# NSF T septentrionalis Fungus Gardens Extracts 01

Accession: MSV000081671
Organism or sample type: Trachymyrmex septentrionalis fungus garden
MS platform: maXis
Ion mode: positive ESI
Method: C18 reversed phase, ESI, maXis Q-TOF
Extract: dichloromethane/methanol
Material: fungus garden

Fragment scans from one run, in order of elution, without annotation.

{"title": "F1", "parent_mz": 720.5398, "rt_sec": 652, "ms2": {"720.5386": 100,"717.5117": 11,"609.4221": 30,"608.4136": 62,"498.2921": 13,"497.2899": 13,"496.2882": 16,"437.2694": 17,"324.1440": 14,"260.1263": 15}}

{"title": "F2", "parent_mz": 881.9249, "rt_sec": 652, "ms2": {"608.2576": 18,"607.2546": 100,"606.2433": 11,"547.2366": 15,"423.4581": 16,"405.4446": 10,"265.2887": 8,"239.2755": 7,"223.2417": 9,"209.2268": 12}}

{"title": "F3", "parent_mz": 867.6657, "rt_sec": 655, "ms2": {"865.5997": 10,"436.2335": 13,"381.1755": 13,"380.1717": 55,"363.1643": 24,"362.1584": 100,"360.1440": 29,"344.1475": 10,"334.1636": 14,"316.1574": 11}}

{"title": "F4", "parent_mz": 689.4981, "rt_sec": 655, "ms2": {"689.4969": 100,"687.5235": 6,"686.4354": 4,"686.3561": 4,"577.3732": 18,"576.5161": 4,"575.5010": 13,"465.2521": 7,"397.3504": 4,"223.0629": 5}}

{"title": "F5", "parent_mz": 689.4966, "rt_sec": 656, "ms2": {"689.4963": 100,"687.5850": 5,"578.3787": 4,"577.3714": 13,"576.5069": 9,"575.5043": 12,"394.3504": 4,"349.2431": 4,"308.1465": 4,"240.0559": 7}}

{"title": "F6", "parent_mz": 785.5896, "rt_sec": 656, "ms2": {"785.5812": 100,"783.5689": 11,"674.4564": 12,"495.3746": 11,"489.3522": 11,"336.1440": 16,"290.1400": 18,"279.0866": 10,"268.1742": 10,"184.0746": 70}}

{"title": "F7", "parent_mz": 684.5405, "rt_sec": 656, "ms2": {"682.5062": 7,"343.1883": 7,"341.3044": 9,"296.1219": 8,"253.1122": 8,"240.0565": 10,"239.0560": 100,"221.0465": 10,"195.0649": 7,"193.0507": 7}}

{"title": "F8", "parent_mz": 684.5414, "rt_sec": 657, "ms2": {"682.5135": 20,"313.1259": 10,"257.0693": 16,"246.1602": 8,"241.0754": 10,"240.0624": 11,"239.0533": 100,"221.0446": 54,"197.0809": 10,"193.0485": 11}}

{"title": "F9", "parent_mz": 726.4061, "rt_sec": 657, "ms2": {"726.4083": 100,"724.3929": 40,"693.5162": 4,"625.5272": 5,"610.4151": 3,"589.5154": 3,"415.2536": 3,"277.2277": 3,"245.1353": 4,"225.2378": 3}}

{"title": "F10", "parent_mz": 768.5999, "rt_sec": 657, "ms2": {"480.3298": 61,"424.2771": 60,"350.1963": 38,"334.2042": 25,"323.1321": 28,"322.1297": 67,"305.1217": 24,"304.1136": 45,"278.1364": 100,"250.1400": 29}}

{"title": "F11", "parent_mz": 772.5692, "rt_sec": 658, "ms2": {"772.5707": 100,"770.6390": 14,"480.3369": 14,"475.3332": 12,"433.3059": 14,"392.2839": 24,"391.2798": 51,"335.2178": 16,"322.1360": 25,"312.1408": 18}}

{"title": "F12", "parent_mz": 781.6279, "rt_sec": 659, "ms2": {"721.4747": 20,"597.4810": 20,"575.5009": 23,"336.1427": 100,"318.1349": 35,"291.1398": 19,"290.1382": 35,"246.1516": 52,"244.1347": 34,"184.0731": 57}}

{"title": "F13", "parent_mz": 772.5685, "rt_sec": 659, "ms2": {"772.5652": 100,"770.5877": 8,"769.5646": 14,"660.4481": 6,"575.4296": 8,"399.3346": 6,"392.2837": 13,"391.2806": 33,"335.2225": 26,"233.1083": 7}}

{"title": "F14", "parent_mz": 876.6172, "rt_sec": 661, "ms2": {"876.6191": 100,"874.6423": 32,"874.5869": 16,"873.6220": 53,"872.6691": 24,"872.6279": 18,"816.5984": 19,"601.2037": 18,"597.2675": 22,"274.0420": 18}}

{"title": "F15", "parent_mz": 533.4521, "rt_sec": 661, "ms2": {"533.4517": 100,"531.4978": 12,"531.4389": 14,"531.3853": 6,"457.2383": 6,"396.3755": 6,"311.2267": 7,"286.2237": 8,"280.2648": 7,"227.1450": 6}}

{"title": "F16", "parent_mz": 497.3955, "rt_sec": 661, "ms2": {"497.3943": 100,"468.3761": 5,"468.3388": 5,"465.3684": 29,"429.3404": 5,"332.2376": 4,"331.2906": 4,"287.2788": 4,"239.1268": 6,"207.1162": 4}}

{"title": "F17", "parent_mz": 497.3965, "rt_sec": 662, "ms2": {"497.4001": 100,"494.2670": 4,"467.3714": 5,"466.3741": 15,"465.3651": 30,"445.2763": 4,"440.9866": 4,"399.7961": 6,"381.3472": 4,"331.2870": 5}}

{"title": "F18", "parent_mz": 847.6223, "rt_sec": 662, "ms2": {"847.6262": 100,"845.6171": 14,"845.4653": 16,"844.6289": 18,"844.4464": 27,"843.6282": 11,"807.9885": 41,"591.3848": 15,"355.0716": 12,"299.0593": 10}}

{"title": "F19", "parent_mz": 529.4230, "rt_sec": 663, "ms2": {"529.4274": 100,"429.4031": 11,"410.3731": 13,"387.1528": 12,"360.3767": 13,"347.2771": 17,"283.3068": 16,"255.1741": 13,"172.9908": 17,"169.0107": 16}}

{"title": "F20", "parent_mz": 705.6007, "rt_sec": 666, "ms2": {"705.5978": 100,"703.5347": 4,"646.5157": 4,"605.3783": 4,"437.2308": 3,"359.0276": 4,"355.0661": 4,"348.2191": 4,"285.0078": 3,"254.2741": 3}}

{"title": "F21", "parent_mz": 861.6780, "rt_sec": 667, "ms2": {"861.6763": 100,"859.6289": 6,"859.4919": 8,"859.4468": 5,"858.4697": 9,"491.3575": 5,"473.2682": 5,"417.2056": 5,"373.2102": 14,"345.2201": 11}}

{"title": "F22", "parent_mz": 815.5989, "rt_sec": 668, "ms2": {"815.6003": 100,"814.0937": 7,"813.5926": 22,"812.6184": 15,"811.5959": 14,"781.5410": 7,"707.4496": 11,"685.4517": 10,"643.4882": 8,"217.1061": 8}}

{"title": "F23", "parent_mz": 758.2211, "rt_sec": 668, "ms2": {"429.0883": 38,"415.0355": 48,"359.0279": 57,"355.0694": 46,"341.0160": 36,"299.0620": 100,"281.0500": 39,"239.0971": 39,"225.0431": 27,"184.0736": 49}}

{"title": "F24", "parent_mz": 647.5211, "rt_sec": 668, "ms2": {"647.5245": 100,"645.7347": 5,"645.5433": 11,"645.4917": 9,"645.4568": 9,"536.2101": 4,"339.3066": 4,"329.2137": 4,"267.1159": 4,"229.1063": 6}}

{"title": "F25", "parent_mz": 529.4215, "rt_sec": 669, "ms2": {"529.4209": 100,"515.4029": 3,"499.3991": 7,"498.3963": 37,"497.4582": 2,"497.3955": 89,"410.3705": 1,"276.2433": 2,"236.1491": 2,"224.1136": 2}}

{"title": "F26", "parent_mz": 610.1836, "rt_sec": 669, "ms2": {"418.9939": 16,"400.9812": 14,"356.0707": 40,"355.0704": 100,"299.0606": 50,"285.0097": 50,"281.0518": 28,"266.9966": 18,"239.0941": 47,"221.0818": 25}}

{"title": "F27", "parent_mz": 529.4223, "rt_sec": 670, "ms2": {"529.4212": 94,"500.3988": 1,"499.4030": 4,"498.4000": 27,"497.3969": 100}}

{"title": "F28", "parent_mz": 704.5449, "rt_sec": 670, "ms2": {"704.5352": 29,"462.2810": 31,"434.2896": 45,"350.1602": 32,"322.1640": 100,"305.1524": 12,"304.1569": 45,"286.1442": 60,"245.1151": 13,"190.1170": 16}}

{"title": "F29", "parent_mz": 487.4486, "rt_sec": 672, "ms2": {"487.4510": 100,"485.2752": 13,"442.4310": 12,"407.3040": 11,"401.2286": 11,"337.1579": 7,"189.0125": 12}}

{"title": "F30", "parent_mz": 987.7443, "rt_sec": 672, "ms2": {"987.7556": 87,"985.7395": 100,"984.6959": 36,"983.7046": 40,"858.5988": 30,"857.5989": 58,"828.5979": 31,"703.4758": 60,"685.4946": 29,"239.0910": 29}}
